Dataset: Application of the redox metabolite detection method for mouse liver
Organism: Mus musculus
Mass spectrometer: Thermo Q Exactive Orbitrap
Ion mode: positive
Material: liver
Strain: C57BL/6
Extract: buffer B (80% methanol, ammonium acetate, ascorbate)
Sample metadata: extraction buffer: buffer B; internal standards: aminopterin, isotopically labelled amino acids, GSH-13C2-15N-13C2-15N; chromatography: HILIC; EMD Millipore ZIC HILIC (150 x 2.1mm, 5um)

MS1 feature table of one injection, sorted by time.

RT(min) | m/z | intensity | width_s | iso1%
4.62 | 150.103 | 3.5e4 | 36 | -
4.62 | 168.138 | 3.0e4 | 38 | -
4.62 | 285.200 | 2.5e4 | 11 | -
4.65 | 199.071 | 1.1e5 | 20 | -
4.65 | 206.048 | 6.6e4 | 18 | -
4.65 | 192.087 | 6.0e4 | 21 | -
4.65 | 220.182 | 3.3e4 | 74 | -
4.65 | 186.076 | 2.8e4 | 12 | -
4.65 | 191.129 | 2.8e4 | 9 | -
4.68 | 427.139 | 6.7e4 | 24 | -
4.68 | 362.211 | 3.6e4 | 92 | -
4.68 | 880.826 | 3.1e4 | 24 | -
4.70 | 166.073 | 7.5e4 | 18 | -
4.70 | 169.134 | 4.4e4 | 128 | -
4.70 | 139.087 | 3.3e4 | 18 | -
4.70 | 682.597 | 2.9e4 | 32 | -
4.73 | 218.128 | 3.7e4 | 12 | -
4.73 | 210.134 | 3.4e4 | 14 | -
4.73 | 234.134 | 2.9e4 | 21 | -
4.73 | 344.206 | 2.7e4 | 12 | -
4.75 | 159.138 | 2.7e4 | 6 | -
4.78 | 255.145 | 3.8e4 | 21 | -
4.78 | 452.394 | 3.7e4 | 38 | -
4.78 | 128.071 | 3.3e4 | 75 | -
4.78 | 206.067 | 3.1e4 | 23 | -
4.78 | 115.075 | 3.0e4 | 36 | -
4.80 | 218.135 | 7.0e4 | 11 | -
4.80 | 242.223 | 6.2e4 | 54 | -
4.80 | 493.408 | 4.9e4 | 170 | -
4.80 | 319.284 | 3.5e4 | 74 | -
4.80 | 142.086 | 3.3e4 | 35 | -
4.80 | 110.071 | 3.2e4 | 9 | -
4.80 | 235.913 | 2.9e4 | 26 | -
4.80 | 156.077 | 2.6e4 | 15 | -
4.80 | 825.771 | 2.6e4 | 6 | -
4.83 | 242.066 | 5.0e4 | 24 | -
4.83 | 129.066 | 4.5e4 | 26 | -
4.83 | 111.055 | 2.5e4 | 12 | -
4.83 | 314.147 | 2.1e4 | 9 | -
4.85 | 413.124 | 1.3e5 | 21 | -
